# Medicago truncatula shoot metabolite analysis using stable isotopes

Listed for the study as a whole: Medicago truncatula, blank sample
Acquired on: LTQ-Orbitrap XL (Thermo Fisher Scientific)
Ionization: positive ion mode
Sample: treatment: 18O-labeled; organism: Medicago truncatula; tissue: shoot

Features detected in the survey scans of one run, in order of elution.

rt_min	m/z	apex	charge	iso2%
29.17	379.137	2.6e5	1	-
29.17	133.061	2.3e5	-	-
29.17	589.312	1.7e5	1	-
29.17	235.133	1.7e5	-	-
29.17	483.244	1.2e5	1	-
29.17	253.144	1.1e5	-	-
29.21	530.318	3.6e5	1	-
29.21	523.159	3.4e5	1	16
29.21	540.186	1.8e5	1	-
29.21	521.155	1.7e5	-	-
29.21	177.149	1.6e5	-	-
29.21	369.140	1.4e5	-	-
29.21	232.078	1.3e5	-	-
29.24	447.184	5.5e5	1	16
29.24	514.233	2.3e5	1	-
29.24	463.150	1.6e5	-	-
29.24	444.233	1.4e5	-	-
29.24	425.202	1.4e5	-	-
29.24	195.546	1.2e5	1	-
29.24	602.303	1.1e5	1	-
29.28	514.287	3.3e5	1	-
29.28	593.305	3.1e5	1	-
29.28	497.260	2.2e5	1	-
29.28	591.300	2.2e5	1	-
29.28	615.287	1.8e5	1	-
29.28	610.331	1.7e5	1	-
29.28	599.348	1.3e5	-	-
29.28	977.488	1.3e5	1	25
29.28	613.282	1.3e5	-	-
29.28	608.327	1.2e5	-	-
29.28	761.401	1.2e5	1	-
29.32	599.367	1.8e5	1	-
29.35	158.003	1.0e5	-	-
29.47	485.249	5.9e5	1	13
29.47	502.275	2.2e5	1	-
29.47	483.244	2.0e5	-	-
29.47	507.231	1.8e5	1	16
29.55	571.205	1.4e5	1	-
29.55	839.458	1.3e5	1	16
29.55	588.232	1.1e5	-	-
29.59	957.507	2.9e5	1	44
29.59	484.240	2.1e5	-	-
29.59	963.520	1.6e5	1	77
29.59	771.378	1.4e5	1	-
29.59	489.195	1.2e5	-	-
29.67	102.034	4.1e5	-	-
29.71	599.367	2.7e5	1	-
29.71	483.269	1.4e5	-	-
29.71	979.504	1.2e5	1	103
29.75	975.495	1.2e5	-	-
29.79	854.476	1.2e5	1	-
29.83	485.249	3.3e5	1	12
29.83	502.275	2.3e5	1	12
29.83	507.231	1.5e5	-	-
29.83	483.244	1.2e5	-	-
29.87	713.336	4.5e5	1	33
29.87	708.381	3.0e5	1	30
29.87	284.150	1.5e5	-	-
29.87	691.354	1.2e5	-	-
29.91	674.324	7.0e5	1	27
29.91	556.207	6.3e5	1	23
29.91	554.203	3.1e5	1	-
29.91	679.279	2.1e5	-	-
29.91	481.156	1.5e5	-	-
29.91	657.297	1.4e5	-	-
29.95	1109.555	7.1e5	1	33
29.95	757.363	6.1e5	1	39
29.95	1107.550	5.5e5	1	-
29.95	752.407	5.1e5	1	39
29.95	1105.546	2.0e5	1	-
29.95	1103.542	1.4e5	1	-
29.95	735.381	1.2e5	-	-
29.98	520.754	2.0e5	2	-
29.98	983.509	2.0e5	1	27
29.98	845.415	1.5e5	1	33
29.98	989.521	1.1e5	1	43
29.98	523.760	1.0e5	1	-
30.02	796.434	6.8e5	1	45
30.02	959.522	6.1e5	1	-
30.02	801.389	4.2e5	1	45
30.02	106.836	1.7e5	-	-
30.02	597.362	1.6e5	-	-
30.02	682.275	1.5e5	1	20
30.06	425.179	5.3e5	1	15
30.06	209.075	3.5e5	2	-
30.06	599.367	2.5e5	1	-
30.06	221.075	2.5e5	2	-
30.06	662.266	2.2e5	1	-
30.06	151.112	1.4e5	-	-
30.06	616.318	1.2e5	-	-
30.09	840.460	4.2e5	1	38
30.09	398.170	4.0e5	1	-
30.09	361.186	3.3e5	-	-
30.09	774.413	3.3e5	1	-
30.09	231.050	3.0e5	-	-
30.09	343.176	2.6e5	1	-
30.09	218.081	2.5e5	-	-
30.09	779.368	2.4e5	-	-
30.09	757.386	2.0e5	-	-
30.09	817.373	1.8e5	1	-
30.09	815.368	1.6e5	1	-
30.09	417.144	1.5e5	-	-
30.09	810.413	1.2e5	1	103
30.09	127.039	1.1e5	-	-
30.09	1093.570	1.1e5	1	35
30.13	456.245	6.3e5	1	-
30.13	461.200	2.3e5	-	-
30.17	102.034	3.7e5	-	-
30.17	854.439	3.3e5	1	104
30.17	859.395	3.3e5	1	106
30.17	760.386	3.2e5	1	23
30.17	743.359	2.9e5	1	-
30.17	884.487	2.6e5	1	40
30.17	654.269	1.2e5	-	-
30.17	765.341	1.1e5	1	-
30.17	652.265	1.1e5	1	-
30.20	674.324	2.9e5	1	37
30.20	928.513	1.8e5	1	77
30.20	679.279	1.0e5	1	33
30.28	215.178	2.6e5	-	-
30.28	898.466	2.3e5	1	-
30.28	195.163	2.2e5	1	-
30.28	213.174	1.7e5	-	-
30.28	193.148	1.5e5	-	-
30.28	213.162	1.2e5	-	-
30.28	133.101	1.2e5	-	-
30.28	175.148	1.1e5	-	-
30.32	900.470	4.2e5	1	15
30.32	903.421	1.7e5	1	-
30.32	528.229	1.4e5	-	-
30.32	974.544	1.1e5	1	-
30.36	434.203	4.6e5	1	17
30.36	905.425	3.8e5	1	14
30.36	439.158	2.8e5	1	-
30.36	399.166	1.7e5	-	-
30.36	535.123	1.3e5	-	-
30.40	944.496	2.6e5	1	18
30.40	949.452	2.0e5	1	18
30.44	425.179	6.9e5	1	17
30.44	221.075	3.2e5	2	-
30.44	441.144	1.0e5	-	-
30.44	137.133	1.0e5	-	-
30.51	184.003	1.1e5	-	-
30.63	682.275	1.4e5	1	85
30.67	396.223	3.1e5	1	-
30.67	401.179	1.6e5	-	-
30.67	249.061	1.2e5	-	-
30.67	229.589	1.1e5	-	-
30.71	595.347	1.1e5	1	25
30.75	286.165	1.5e5	-	-
30.79	102.034	3.5e5	-	-
30.83	963.496	3.6e5	1	48
30.83	961.492	2.7e5	1	-
30.83	500.141	1.8e5	1	-
30.83	567.137	1.5e5	-	-
30.83	959.488	1.2e5	1	-
30.91	211.158	1.7e5	-	-
30.91	191.143	1.5e5	-	-
30.95	284.150	1.9e5	-	-
31.01	363.165	3.9e5	-	-
31.01	345.155	2.6e5	1	-
31.01	217.073	2.5e5	-	-
31.01	491.181	2.3e5	1	10
31.01	327.144	2.0e5	1	-
31.01	210.047	1.9e5	2	-
31.01	821.481	1.9e5	1	54
31.01	246.094	1.7e5	2	-
31.01	249.061	1.7e5	-	-
31.01	922.487	1.7e5	1	-
31.01	819.477	1.5e5	1	-
31.01	472.207	1.4e5	-	-
31.01	115.112	1.4e5	-	-
31.01	398.275	1.2e5	-	-
31.01	321.118	1.2e5	-	-
31.01	303.108	1.0e5	-	-
31.05	635.286	1.4e5	1	109
31.08	528.302	4.7e5	1	12
31.08	533.258	1.6e5	1	-
31.08	675.312	1.3e5	1	-
31.16	551.154	2.1e5	1	-
31.20	676.282	1.1e5	1	-
31.27	959.511	3.0e5	1	32
31.27	965.524	2.0e5	1	37
31.27	963.520	1.3e5	1	-
31.30	115.112	4.6e5	1	-
31.32	249.061	6.5e5	1	8
31.32	927.442	5.9e5	1	26
31.32	303.108	5.8e5	1	7
31.32	321.118	5.7e5	1	8
31.32	327.144	4.8e5	1	6
31.32	491.181	4.3e5	1	15
31.32	905.460	4.2e5	1	30
31.32	205.180	4.2e5	1	-
31.32	698.320	4.0e5	2	-
31.32	231.050	4.0e5	1	8
31.32	246.094	3.4e5	2	-
31.32	209.561	2.9e5	2	-
31.32	453.234	2.9e5	1	10
31.32	397.171	2.8e5	1	-
31.32	498.292	2.3e5	1	16
31.32	210.047	1.9e5	2	-
31.32	701.288	1.8e5	1	-
31.32	127.039	1.7e5	-	-
31.32	943.407	1.7e5	1	29
31.32	290.087	1.5e5	1	-
31.32	309.134	1.5e5	-	-
31.32	924.434	1.4e5	1	-
31.32	189.042	1.3e5	-	-
31.32	149.117	1.2e5	-	-
31.32	435.223	1.1e5	1	-
31.32	209.057	1.1e5	-	-
31.32	305.123	1.1e5	-	-
31.35	379.160	1.9e5	1	-
31.35	470.248	1.9e5	1	-
31.35	470.275	1.4e5	1	25
31.35	497.198	1.1e5	1	-
31.41	525.259	1.1e5	1	-
31.52	503.337	1.1e5	1	-
31.52	798.464	1.1e5	1	-
31.56	516.291	4.8e5	1	12
31.60	487.216	7.1e5	1	13
31.60	252.094	3.9e5	2	-
31.60	443.202	2.1e5	1	-
31.60	521.246	2.0e5	1	-
31.60	217.180	1.9e5	-	-
31.60	499.264	1.5e5	1	10
31.60	377.181	1.2e5	-	-
31.60	359.171	1.0e5	-	-
31.67	511.287	3.3e5	1	-
31.67	509.283	1.8e5	1	-
31.67	506.331	1.5e5	1	-
31.79	1093.583	3.3e5	1	41
31.79	1091.578	2.0e5	1	-
31.83	475.216	5.6e5	1	11
31.83	115.112	1.5e5	-	-
31.83	205.180	1.5e5	-	-
31.83	303.108	1.3e5	-	-
31.83	345.155	1.2e5	-	-
31.83	361.150	1.1e5	-	-
31.91	244.191	2.6e5	-	-
31.91	1089.552	2.5e5	1	-
31.91	1035.541	2.4e5	1	45
31.91	1033.536	1.3e5	1	-
31.91	1087.548	1.2e5	1	-
31.91	1029.528	1.0e5	1	70
31.95	1083.538	4.5e5	1	24
31.95	592.358	2.2e5	1	13
31.99	465.234	6.4e5	1	14
31.99	447.223	4.4e5	1	8
31.99	487.216	4.3e5	1	-
31.99	1107.562	1.2e5	1	49
32.02	252.094	2.3e5	2	-
32.02	217.180	1.5e5	-	-
32.02	668.277	1.3e5	1	19
32.12	713.337	1.4e5	1	90
32.15	224.081	6.6e5	2	-
32.15	771.261	5.0e5	1	25
32.15	952.465	4.2e5	2	-
32.15	461.093	2.6e5	1	10
32.15	484.288	2.6e5	1	-
32.15	484.260	2.5e5	1	12
32.15	971.438	2.2e5	1	33
32.15	553.177	2.1e5	-	-
32.15	515.125	1.6e5	1	24
32.15	708.381	1.5e5	1	106
32.15	538.141	1.4e5	-	-
32.15	386.134	1.3e5	2	-
32.15	977.456	1.3e5	1	27
32.15	305.018	1.1e5	-	-
32.15	363.060	1.1e5	-	-
32.18	249.061	6.5e5	1	8
32.18	497.114	6.4e5	1	20
32.18	479.104	6.1e5	1	17
32.18	210.047	5.8e5	2	-
32.18	505.197	5.5e5	1	10
32.18	512.307	5.5e5	1	9
32.18	486.223	5.3e5	2	-
32.18	231.050	3.2e5	1	-
32.18	253.102	2.9e5	2	-
32.18	105.613	2.5e5	-	-
32.18	571.188	2.1e5	1	-
32.18	287.038	1.9e5	-	-
32.18	127.039	1.8e5	-	-
32.18	305.124	1.4e5	-	-
32.18	1185.587	1.3e5	2	-
32.18	105.725	1.1e5	-	-
32.18	542.282	1.1e5	-	-
32.18	121.069	1.0e5	-	-
32.20	182.034	1.3e5	-	-
32.26	273.053	6.5e5	1	5
32.26	271.049	2.6e5	1	-
32.26	470.260	2.0e5	1	15
32.37	465.234	1.3e5	-	-
32.41	487.216	1.3e5	-	-
32.45	482.260	3.3e5	1	-
32.57	102.034	3.8e5	-	-
32.57	184.003	1.1e5	-	-
32.73	825.452	1.4e5	1	80
32.73	422.215	1.1e5	2	-
32.76	803.470	6.5e5	1	105
32.76	307.130	6.5e5	2	-
32.76	231.050	6.1e5	1	10
32.76	588.323	3.9e5	1	-
32.76	249.061	3.9e5	1	19
32.76	306.128	3.4e5	2	-
32.76	357.128	3.2e5	-	-
32.76	613.252	2.9e5	1	-
32.76	305.112	2.8e5	1	-
32.76	127.039	2.7e5	-	-
32.76	485.249	2.6e5	1	12
32.76	339.118	2.6e5	1	-
32.76	593.279	2.5e5	1	-
32.76	303.108	2.2e5	1	-
32.76	801.466	2.0e5	1	-
32.76	820.497	1.9e5	1	108
32.76	795.454	1.8e5	1	18
32.76	105.018	1.8e5	-	-
32.76	129.128	1.8e5	-	-
32.76	611.248	1.6e5	1	-
32.76	111.117	1.5e5	-	-
32.76	145.050	1.5e5	-	-
32.76	321.107	1.2e5	-	-
32.80	571.297	1.7e5	1	-
32.80	323.123	1.3e5	-	-
32.87	102.034	3.6e5	-	-
32.87	316.285	1.3e5	-	-
32.91	482.260	1.4e5	-	-
32.95	494.228	1.5e5	-	-
33.03	210.047	1.2e5	-	-
33.03	224.081	1.1e5	-	-
33.03	950.518	1.1e5	-	-
33.06	335.197	1.1e5	-	-
33.18	644.313	1.5e5	-	-
33.22	565.776	4.9e5	2	-
33.22	1073.554	4.2e5	1	40
33.22	116.842	3.9e5	3	-
33.22	1071.549	2.6e5	1	-
33.22	564.774	2.3e5	2	-
33.22	116.953	2.1e5	-	-
33.22	545.263	1.9e5	2	-
33.22	116.619	1.9e5	-	-
33.22	117.064	1.5e5	-	-
33.22	1069.544	1.4e5	1	-
33.22	544.261	1.1e5	2	-
33.26	318.289	5.8e5	1	-
33.26	677.271	1.7e5	1	-
33.33	350.218	1.4e5	1	-
33.37	592.332	3.7e5	1	10
33.37	575.305	2.5e5	1	11
33.37	249.061	1.3e5	-	-
33.37	573.301	1.2e5	-	-
33.41	597.287	1.9e5	1	-
33.41	590.328	1.8e5	1	-
33.45	105.616	2.6e5	-	-
33.45	494.247	2.3e5	2	-
33.45	493.245	1.2e5	2	-
33.49	971.522	6.6e5	1	40
33.49	105.505	5.7e5	3	-
33.49	514.761	5.2e5	2	-
33.49	969.517	4.4e5	1	-
33.49	513.758	2.9e5	2	-
33.49	105.282	2.8e5	-	-
33.49	968.514	2.4e5	2	-
33.49	105.727	2.1e5	-	-
33.49	967.513	2.0e5	-	-
33.49	965.509	1.7e5	1	-
33.49	105.393	1.4e5	-	-
33.49	511.754	1.3e5	2	-
33.49	968.013	1.1e5	-	-
33.49	104.837	1.0e5	3	-
33.53	353.145	1.2e5	-	-
33.57	489.231	4.7e5	1	10
33.76	457.332	3.9e5	1	-
33.76	503.337	3.7e5	1	4
33.76	679.370	2.9e5	1	-
33.76	696.396	2.8e5	1	-
33.76	701.352	2.3e5	1	-
33.76	379.675	1.6e5	2	-
33.76	400.189	1.1e5	2	-
33.76	1019.546	1.1e5	1	40
33.80	228.269	2.9e5	1	-
33.84	656.313	1.6e5	-	-
34.00	1049.567	4.3e5	1	-
34.00	1045.559	1.2e5	1	102
34.08	287.141	1.2e5	-	-
34.12	651.411	6.4e5	1	8
34.12	668.438	1.9e5	1	-
34.12	365.696	1.6e5	2	-
34.16	471.347	2.4e5	1	-
34.16	489.358	2.4e5	1	-
34.16	673.393	1.3e5	1	-
34.28	289.085	1.5e5	1	-
34.28	484.276	1.4e5	1	-
34.32	1137.572	5.9e5	1	30
34.32	1135.568	3.0e5	1	-
34.40	318.301	3.3e5	1	-
34.40	320.305	1.9e5	-	-
34.48	678.298	1.2e5	1	-
34.48	811.448	1.2e5	1	-
34.63	905.514	1.4e5	1	43
